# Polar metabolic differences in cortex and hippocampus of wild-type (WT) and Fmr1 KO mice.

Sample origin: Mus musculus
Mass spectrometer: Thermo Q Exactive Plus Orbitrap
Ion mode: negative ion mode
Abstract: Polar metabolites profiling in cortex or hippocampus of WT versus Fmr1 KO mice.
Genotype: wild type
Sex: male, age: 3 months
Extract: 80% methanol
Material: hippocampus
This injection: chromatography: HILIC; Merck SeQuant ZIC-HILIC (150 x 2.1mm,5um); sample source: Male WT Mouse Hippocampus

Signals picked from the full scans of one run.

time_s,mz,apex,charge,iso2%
2,239.105,8.3e4,-,-
2,228.089,8.1e4,-,-
2,237.089,7.8e4,-,-
2,243.100,6.6e4,-,-
2,224.094,6.5e4,-,-
2,227.105,5.8e4,-,-
2,266.116,4.6e4,-,-
5,162.957,2.9e4,-,-
7,115.075,2.3e5,-,-
8,120.019,3.0e4,-,-
9,129.091,2.5e5,-,-
11,115.075,2.4e5,-,-
17,109.039,3.3e5,-,-
17,158.046,3.4e4,-,-
18,156.056,5.1e4,-,-
18,214.073,4.2e4,-,-
18,196.062,3.6e4,-,-
18,211.073,3.1e4,-,-
20,91.029,2.9e5,-,-
20,120.055,2.4e5,-,-
20,120.019,3.4e4,-,-
20,84.027,3.0e4,-,-
21,114.933,3.3e4,-,-
24,78.965,3.1e4,-,-
26,137.060,3.6e4,-,-
27,196.902,3.1e4,-,-
28,120.055,2.6e5,-,-
28,225.089,5.6e4,-,-
28,113.034,3.8e4,-,-
28,229.084,3.4e4,-,-
28,252.100,2.9e4,-,-
34,120.055,2.2e5,-,-
34,90.008,2.2e5,-,-
34,148.051,2.1e5,-,-
34,82.040,1.8e5,-,-
34,122.035,1.3e5,-,-
34,110.035,1.1e5,-,-
34,138.066,9.5e4,-,-
34,125.034,7.0e4,-,-
34,138.030,5.0e4,-,-
34,150.030,4.5e4,-,-
34,98.035,3.4e4,-,-
34,120.019,3.2e4,-,-
34,188.057,3.1e4,-,-
34,179.056,2.9e4,-,-
37,116.928,2.0e5,-,-
40,115.075,2.4e5,-,-
42,91.029,2.8e5,-,-
42,134.035,2.3e5,-,-
42,121.051,2.2e5,-,-
42,150.066,1.6e5,-,-
42,147.067,1.5e5,-,-
42,212.094,4.5e4,-,-
42,214.073,4.2e4,-,-
42,169.051,3.8e4,-,-
42,110.043,3.8e4,-,-
42,135.030,3.7e4,-,-
42,159.030,3.5e4,-,-
42,160.062,3.2e4,-,-
43,128.034,1.1e5,-,-
43,164.082,4.4e4,-,-
43,191.057,4.3e4,-,-
43,116.958,3.0e4,-,-
47,137.060,3.7e4,-,-
50,112.984,1.1e5,-,-
50,135.944,7.2e4,-,-
53,115.075,2.5e5,1,-
55,90.008,2.2e5,-,-
55,122.035,1.1e5,-,-
56,134.035,1.8e5,-,-
56,116.927,1.7e5,-,-
58,105.044,2.0e5,1,-
58,128.034,1.1e5,-,-
58,160.062,4.1e4,-,-
58,178.061,3.5e4,-,-
58,98.035,3.1e4,-,-
61,135.044,2.9e4,-,-
65,183.067,9.5e4,-,-
65,148.062,4.8e4,-,-
65,199.073,4.5e4,-,-
65,122.966,4.1e4,-,-
65,122.071,3.5e4,-,-
65,242.104,3.4e4,-,-
65,151.061,3.2e4,-,-
65,131.043,3.0e4,-,-
65,132.019,2.9e4,-,-
65,199.062,2.9e4,-,-
66,123.019,4.9e4,-,-
68,152.045,4.9e4,-,-
69,90.008,2.3e5,-,-
69,136.050,2.1e5,-,-
69,110.023,3.3e4,-,-
69,114.935,2.9e4,-,-
69,123.901,2.9e4,-,-
70,228.089,5.0e4,-,-
75,134.035,2.0e5,-,-
75,211.073,4.7e4,-,-
78,186.078,2.2e5,-,-
78,146.071,1.7e5,-,-
78,172.062,1.5e5,-,-
78,189.077,1.5e5,-,-
78,213.089,1.4e5,-,-
78,173.046,1.2e5,-,-
78,149.046,1.1e5,-,-
78,128.034,1.1e5,-,-
78,187.062,1.1e5,-,-
78,116.024,1.0e5,-,-
78,225.089,1.0e5,-,-
78,210.078,1.0e5,-,-
78,216.089,1.0e5,-,-
78,202.073,9.6e4,-,-
78,200.093,9.4e4,-,-
78,146.035,8.9e4,-,-
78,184.062,8.6e4,-,-
78,133.040,8.5e4,-,-
78,135.055,8.3e4,-,-
78,119.060,8.0e4,-,-
78,156.056,8.0e4,-,-
78,119.024,7.9e4,-,-
78,214.073,7.5e4,-,-
78,190.073,7.3e4,-,-
78,161.082,7.2e4,-,-
78,164.046,6.9e4,-,-
78,201.077,6.7e4,-,-
78,196.062,6.6e4,-,-
78,188.057,6.3e4,-,-
78,142.040,6.2e4,-,-
78,135.066,6.2e4,-,-
78,150.030,6.1e4,-,-
78,133.059,6.1e4,-,-
78,191.093,5.9e4,-,-
78,158.071,5.9e4,-,-
78,155.035,5.8e4,-,-
78,162.077,5.8e4,-,-
78,174.066,5.7e4,-,-
78,108.038,5.6e4,-,-
78,237.089,5.4e4,-,-
78,164.082,5.3e4,-,-
78,203.093,5.2e4,-,-
78,159.030,5.1e4,-,-
78,224.094,5.1e4,-,-
78,160.062,5.1e4,-,-
78,115.029,5.1e4,-,-
78,191.057,4.9e4,-,-
78,243.100,4.8e4,-,-
78,166.061,4.6e4,-,-
78,176.082,4.6e4,-,-
78,147.030,4.5e4,-,-
78,230.104,4.4e4,-,-
78,158.035,4.4e4,-,-
78,169.051,4.3e4,-,-
78,143.035,4.1e4,-,-
78,239.105,4.1e4,-,-
78,241.084,4.0e4,-,-
78,172.051,3.9e4,-,-
78,146.054,3.9e4,-,-
78,200.057,3.9e4,-,-
78,176.057,3.7e4,-,-
78,201.089,3.6e4,-,-
78,251.105,3.5e4,-,-
78,197.082,3.5e4,-,-
78,223.073,3.4e4,-,-
78,226.073,3.3e4,-,-
78,132.019,3.3e4,-,-
78,162.030,3.3e4,-,-
78,229.084,3.3e4,-,-
78,178.061,3.2e4,-,-
78,182.046,3.1e4,-,-
78,218.068,3.1e4,-,-
78,135.019,3.0e4,-,-
80,164.071,2.9e4,-,-
84,807.499,1.5e5,1,-
84,463.265,1.1e5,-,-
84,402.745,7.8e4,2,-
84,440.761,7.5e4,2,-
84,856.510,7.2e4,-,-
84,793.514,5.4e4,-,-
84,432.756,4.9e4,-,-
84,89.729,4.8e4,-,-
84,750.484,4.5e4,-,-
84,661.439,9.4e4,-,-
84,474.258,6.6e4,2,-
84,489.278,3.9e4,-,-
84,264.140,3.6e4,-,-
84,390.746,3.2e4,-,-
85,747.519,3.1e5,1,-
85,465.304,2.9e5,1,5
85,832.515,2.9e5,-,-
85,833.520,2.8e5,-,-
85,850.574,2.7e5,1,-
85,98.396,2.6e5,-,-
85,418.777,2.2e5,2,-
85,863.612,1.9e5,1,-
85,415.753,1.9e5,2,-
85,882.528,1.8e5,-,-
85,809.514,1.8e5,-,-
85,820.526,1.7e5,-,-
85,92.839,1.6e5,-,-
85,98.508,1.3e5,-,-
85,89.618,1.3e5,-,-
85,881.519,1.3e5,-,-
85,781.479,1.0e5,-,-
85,92.726,9.3e4,-,-
85,721.503,8.7e4,-,-
85,782.500,8.6e4,1,-
85,362.714,8.3e4,2,-
85,95.282,7.7e4,-,-
85,91.395,7.5e4,-,-
85,886.602,7.2e4,-,-
85,98.395,7.2e4,-,-
85,909.550,6.2e4,1,-
85,855.503,6.2e4,-,-
85,403.753,6.1e4,2,-
85,784.515,5.9e4,-,-
85,339.327,5.1e4,-,-
85,98.172,5.0e4,-,-
85,794.514,5.0e4,-,-
85,797.535,4.6e4,-,-
85,462.257,4.5e4,2,-
85,410.767,4.5e4,2,-
85,449.249,4.2e4,2,-
85,342.199,3.3e4,-,-
86,421.226,3.1e5,-,-
86,589.365,1.7e5,-,-
86,394.772,1.6e5,-,-
86,335.187,1.3e5,-,-
86,423.751,5.6e4,2,-
86,641.091,5.0e4,1,-
86,596.472,4.5e4,1,-
86,585.330,4.3e4,1,-
86,519.273,3.3e4,-,-
87,904.620,1.4e5,1,-
87,860.594,1.1e5,1,-
87,825.548,7.0e4,-,-
87,758.499,7.0e4,-,-
87,876.588,6.6e4,1,-
87,163.075,6.3e4,-,-
87,795.531,6.1e4,-,-
87,84.503,5.1e4,-,-
87,87.394,4.8e4,-,-
87,861.546,4.1e4,-,-
87,475.263,3.8e4,-,-
87,689.897,3.7e4,2,-
87,367.231,3.2e4,-,-
87,355.322,6.9e4,-,-
87,353.216,6.4e4,1,-
87,313.079,6.1e4,-,-
87,419.257,6.0e4,1,-
87,662.445,4.7e4,1,-
87,408.286,3.9e4,-,-
87,446.331,3.8e4,1,-
87,417.240,3.6e4,-,-
87,386.761,3.2e4,-,-
88,862.610,3.3e5,-,-
88,321.211,1.9e5,-,-
88,239.059,1.5e5,-,-
88,85.827,1.1e5,-,-
88,589.867,9.4e4,2,-
88,809.555,9.1e4,-,-
88,296.296,6.3e4,-,-
88,383.353,5.9e4,-,-
88,908.641,5.5e4,-,-
88,463.766,4.6e4,-,-
88,443.247,4.4e4,-,-
88,474.362,3.9e4,-,-
88,282.280,3.8e4,-,-
88,220.178,3.5e4,-,-
88,87.729,3.5e4,-,-
89,481.749,2.8e5,-,-
89,468.740,2.3e5,2,-
89,690.905,2.2e5,2,-
89,422.230,8.2e4,-,-
89,435.288,7.9e4,1,-
89,590.310,7.5e4,-,-
89,406.776,6.9e4,2,-
89,406.270,6.8e4,-,-
89,328.183,5.3e4,-,-
89,506.531,4.4e4,1,-
89,438.745,4.3e4,-,-
89,341.270,4.2e4,-,-
89,378.745,4.1e4,-,-
89,478.499,3.6e4,-,-
89,297.047,3.6e4,-,-
90,481.246,2.6e5,-,-
90,965.515,1.8e5,1,-
90,223.028,1.5e5,-,-
90,87.618,6.9e4,-,-
90,483.729,5.5e4,-,-
90,817.580,5.0e4,-,-
90,116.070,4.2e4,-,-
90,336.190,3.7e4,-,-
90,467.231,2.9e4,-,-
90,337.205,1.1e5,-,-
90,407.784,8.7e4,-,-
90,407.257,8.1e4,-,-
90,564.536,6.4e4,1,-
90,496.234,6.4e4,2,-
90,485.280,5.0e4,-,-
90,674.485,4.0e4,-,-
90,358.242,3.9e4,-,-
90,297.280,3.7e4,-,-
90,463.211,3.5e4,-,-
90,647.465,3.0e4,-,-
90,562.520,2.9e4,-,-
91,802.439,2.7e5,2,-
91,85.827,2.3e5,-,-
91,757.917,1.7e5,2,-
91,311.295,1.5e5,-,-
91,513.236,1.5e5,2,-
91,937.477,1.5e5,2,-
91,461.735,1.1e5,2,-
91,820.570,1.1e5,-,-
91,477.728,1.0e5,2,-
91,85.883,9.0e4,-,-
91,766.542,8.8e4,1,-
91,563.281,8.6e4,2,-
91,775.953,8.1e4,2,-
91,427.322,7.3e4,1,-
91,85.770,6.1e4,-,-
91,749.932,6.0e4,-,-
91,81.658,5.7e4,-,-
91,784.937,5.6e4,-,-
91,401.166,5.6e4,-,-
91,791.551,5.5e4,-,-
91,489.244,5.3e4,2,-
91,134.046,4.8e4,-,-
91,388.158,4.8e4,-,-
91,467.735,3.9e4,-,-
91,283.285,3.5e4,-,-
91,483.227,8.6e4,-,-
91,480.742,5.7e4,-,-
91,471.262,5.0e4,-,-
91,434.189,5.0e4,-,-
91,381.231,4.7e4,-,-
91,311.186,4.3e4,-,-
91,322.214,4.1e4,-,-
91,480.239,3.7e4,-,-
91,283.111,2.9e4,-,-
93,85.772,2.5e5,-,-
93,952.499,2.4e5,2,-
93,101.942,1.6e5,-,-
93,283.248,1.3e5,-,-
93,907.640,1.2e5,-,-
93,794.555,1.2e5,-,-
93,283.251,1.0e5,-,-
93,390.268,9.3e4,1,-
93,307.195,8.1e4,-,-
93,779.927,7.8e4,-,-
93,152.995,6.6e4,-,-
93,499.221,3.1e4,-,-
93,477.226,2.0e5,-,-
93,294.182,1.1e5,-,-
93,673.482,6.5e4,-,-
93,625.320,4.8e4,-,-
93,409.272,4.1e4,-,-
94,786.953,1.9e5,-,-
94,103.500,1.3e5,-,-
94,836.452,1.2e5,-,-
94,748.930,9.2e4,-,-
94,441.252,7.0e4,-,-
94,471.764,4.4e4,-,-
94,363.241,4.2e4,-,-
94,441.719,3.9e4,-,-
94,250.145,3.4e4,-,-
94,470.756,3.2e4,-,-
94,421.800,3.2e4,-,-
94,317.139,3.2e4,-,-
94,410.237,2.5e5,-,-
94,397.226,1.3e5,-,-
94,457.247,1.1e5,2,-
94,294.651,8.8e4,-,-
94,450.184,8.0e4,2,-
94,686.421,6.6e4,1,-
94,433.332,5.4e4,-,-
94,609.324,5.3e4,-,-
94,640.400,5.3e4,-,-
94,311.186,5.0e4,-,-
94,511.304,4.8e4,-,-
94,311.154,3.8e4,-,-
94,664.419,3.5e4,-,-
94,505.239,3.2e4,-,-
94,431.280,2.9e4,-,-
95,906.636,3.1e5,-,-
95,353.200,2.7e5,1,16
95,282.252,2.7e5,-,-
95,297.243,2.3e5,-,-
95,557.300,2.2e5,1,-
95,327.233,1.9e5,1,-
95,509.289,1.7e5,1,-
95,279.233,1.7e5,-,-
95,261.646,9.0e4,-,-
95,444.238,5.4e4,-,-
95,255.190,5.1e4,-,-
95,625.655,5.0e4,-,-
95,312.299,4.4e4,-,-
95,295.175,4.3e4,-,-
95,305.240,4.2e4,-,-
96,267.153,5.3e4,-,-
96,556.277,5.2e4,-,-
96,672.406,4.0e4,-,-
